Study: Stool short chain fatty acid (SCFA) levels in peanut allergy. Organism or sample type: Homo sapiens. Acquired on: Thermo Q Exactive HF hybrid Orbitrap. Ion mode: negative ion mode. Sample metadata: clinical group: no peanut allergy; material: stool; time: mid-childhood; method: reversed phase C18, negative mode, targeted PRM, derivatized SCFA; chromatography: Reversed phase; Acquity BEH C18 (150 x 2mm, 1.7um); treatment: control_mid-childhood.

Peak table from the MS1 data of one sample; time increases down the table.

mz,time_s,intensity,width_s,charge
248.8893,535,4.3e3,8,-
420.0667,535,4.6e3,2,-
484.1593,535,8.8e3,2,-
235.8632,535,7.5e3,2,-
157.8716,535,5.8e3,3,-
392.1193,536,8.5e3,3,-
314.1517,536,6.7e3,4,-
324.1316,536,4.0e3,2,-
183.9126,536,4.0e3,17,-
196.9465,536,1.3e4,7,-
159.1018,536,7.6e3,23,-
352.0791,536,7.1e3,3,-
217.1635,536,6.4e3,3,-
469.2270,536,6.1e3,3,-
322.1411,536,4.7e3,3,-
263.8896,536,3.8e3,25,-
375.8444,536,3.8e3,2,-
215.8682,536,1.4e4,60,-
313.1120,536,5.7e3,4,-
383.1557,536,5.5e3,3,-
171.8312,536,4.8e3,10,-
169.0499,536,3.9e3,10,-
257.8193,537,4.3e3,33,-
298.1529,537,3.9e3,3,-
322.8934,537,3.8e3,16,-
265.8901,537,1.1e4,50,-
157.8714,537,4.9e3,2,-
377.8441,537,4.5e3,43,-
160.9146,537,4.3e3,11,-
437.8489,537,3.8e3,8,-
179.8917,537,3.8e3,10,-
357.1745,537,2.0e4,6,1
248.8882,537,4.0e3,5,-
401.1218,538,1.5e4,3,-
265.8511,538,8.4e3,60,-
382.0896,538,4.2e3,3,-
189.9206,538,1.0e4,60,-
329.8387,538,9.5e3,60,-
387.8757,538,4.9e3,57,-
171.8311,538,4.1e3,2,-
186.0014,538,5.2e3,58,-
244.9478,538,4.2e3,52,-
166.9260,538,3.9e3,6,-
196.9464,538,1.3e4,2,-
169.8329,538,1.1e4,31,-
198.9661,538,4.4e3,29,-
157.8716,539,5.9e3,4,-
382.1310,539,3.7e3,4,-
237.1107,539,1.4e4,4,-
226.9972,539,1.1e4,61,-
174.9965,539,6.1e3,3,-
305.9179,539,6.0e3,49,-
181.0156,539,4.9e3,4,-
249.0303,539,4.6e3,15,-
267.8871,539,4.5e3,5,-
297.2443,539,4.0e3,2,-
207.9839,539,3.8e3,6,-
378.0558,539,9.8e3,3,-
171.1020,540,6.8e3,16,-
167.8359,540,1.4e4,31,-
213.0149,540,1.1e4,25,-
447.1274,540,5.5e3,4,-
380.1078,540,1.3e4,3,-
259.1552,540,4.3e3,1,-
329.1431,540,4.1e3,6,-
397.0786,540,3.9e3,7,-
292.0579,541,4.6e3,10,-
280.8985,541,1.5e4,52,-
417.9254,541,4.5e3,30,-
409.1307,541,4.2e3,2,-
235.9947,541,4.1e3,3,-
342.1464,541,7.3e3,4,-
174.9144,541,6.4e3,7,-
344.1446,541,5.4e3,3,-
352.8724,541,5.1e3,5,-
248.0800,541,4.8e3,3,-
341.1257,541,4.7e3,2,-
204.9365,541,3.8e3,7,-
314.8510,542,4.5e3,15,-
489.8714,542,4.4e3,15,-
311.8521,542,3.9e3,2,-
222.0518,542,1.0e4,3,-
157.8712,542,7.0e3,3,-
176.8834,542,7.0e3,18,-
311.0962,542,5.8e3,5,-
284.9248,542,4.1e3,12,-
187.0138,542,3.8e3,20,-
221.9027,542,7.6e3,60,-
180.0296,542,4.3e3,15,-
174.9965,542,5.9e3,5,-
411.8551,542,5.0e3,57,-
187.8883,542,4.2e3,12,-
233.9466,543,8.9e3,61,-
171.8312,543,4.8e3,8,-
242.8747,543,5.6e3,31,-
156.8941,543,4.6e3,16,-
196.8944,543,4.0e3,3,-
298.8875,543,5.9e3,46,-
339.9087,544,7.5e3,22,-
433.8369,544,4.2e3,11,-
358.1779,544,4.0e3,6,-
355.1588,544,8.6e3,10,-
345.8645,544,4.4e3,33,-
296.9818,544,4.2e3,14,-
435.1462,545,6.0e3,3,-
357.1745,545,2.1e4,5,-
196.9465,545,1.3e4,14,-
330.8995,545,1.2e4,62,-
160.9347,545,8.4e3,33,-
342.8250,545,4.2e3,4,-
390.8748,545,4.0e3,4,-
182.8994,546,1.0e4,61,-
235.8634,546,6.3e3,2,-
457.1119,546,1.0e4,3,-
401.1218,546,8.6e3,2,-
157.8716,546,6.4e3,4,-
471.2425,546,3.8e3,2,-
170.8325,547,3.9e3,16,-
193.9317,547,6.9e3,33,-
154.9319,547,4.1e3,13,-
241.9136,547,5.3e3,58,-
160.9146,547,4.8e3,5,-
151.0391,548,1.5e4,20,-
344.9793,548,5.9e3,7,-
264.9095,548,4.2e3,25,-
325.1118,548,1.0e4,4,-
267.8481,548,6.6e3,17,-
157.8714,548,5.6e3,1,-
365.8894,548,4.0e3,5,-
296.9978,548,1.5e4,3,-
308.1565,548,1.3e4,3,-
246.1577,548,6.5e3,2,-
281.1374,548,2.0e4,3,-
442.1484,548,1.5e4,3,-
291.1664,548,4.5e3,3,-
271.9246,548,3.8e3,5,-
342.0513,549,6.9e3,4,-
283.1344,549,6.4e3,3,-
344.0490,549,5.2e3,3,-
285.9738,549,9.0e3,3,-
243.1480,549,6.3e3,3,-
219.9498,549,4.3e3,57,-
358.1475,549,1.2e4,4,-
207.0507,549,4.5e3,20,-
324.8824,549,4.2e3,14,-
296.8903,550,8.1e3,61,-
157.8713,550,5.6e3,4,-
261.8926,550,4.9e3,57,-
248.8904,550,4.0e3,3,-
297.0623,550,3.9e3,13,-
163.0393,550,4.1e3,2,-
340.2035,550,3.9e3,13,-
163.8966,550,8.9e3,59,-
324.1760,550,6.2e3,2,-
465.2394,550,5.5e3,2,-
298.9435,550,4.5e3,8,-
438.1690,550,3.9e3,1,-
355.8620,550,3.8e3,4,-
311.1325,551,2.2e4,7,-
443.2575,551,1.5e4,3,-
213.9107,551,1.0e4,45,-
171.8313,551,5.3e3,7,-
289.8904,551,4.4e3,3,-
186.9137,551,4.3e3,3,-
488.0815,551,4.1e3,12,-
443.0962,551,1.7e4,3,-
293.8851,551,1.1e4,60,-
207.8364,551,1.1e4,59,-
174.9964,551,6.4e3,11,-
210.9161,551,5.4e3,35,-
311.8338,551,4.8e3,58,-
257.9087,551,1.8e4,63,-
397.0786,551,5.3e3,9,-
301.9345,551,4.4e3,12,-
434.1314,551,3.8e3,3,-
299.1601,551,8.6e3,15,-
415.1377,551,8.2e3,3,-
295.8820,551,4.1e3,15,-
235.8634,552,7.7e3,4,-
327.1275,552,6.7e3,4,-
216.8535,552,6.1e3,25,-
275.0752,552,5.5e3,3,-
444.8915,552,4.6e3,22,-
296.9978,552,1.1e4,4,-
180.9292,552,4.9e3,3,-
310.8623,552,4.1e3,30,-
352.8724,552,3.9e3,4,-
339.1273,552,3.8e3,5,-
301.0719,552,1.6e4,3,-
350.0972,552,1.6e4,3,-
298.1528,552,5.2e3,3,-
183.9126,552,4.4e3,6,-
316.9062,552,4.0e3,2,-
297.2440,553,5.1e3,13,-
355.1224,553,5.1e3,7,-
226.9002,553,4.5e3,4,-
268.9072,553,4.0e3,2,-
209.8334,553,3.9e3,30,-
301.9184,553,1.4e4,62,-
408.2244,553,5.8e3,2,-
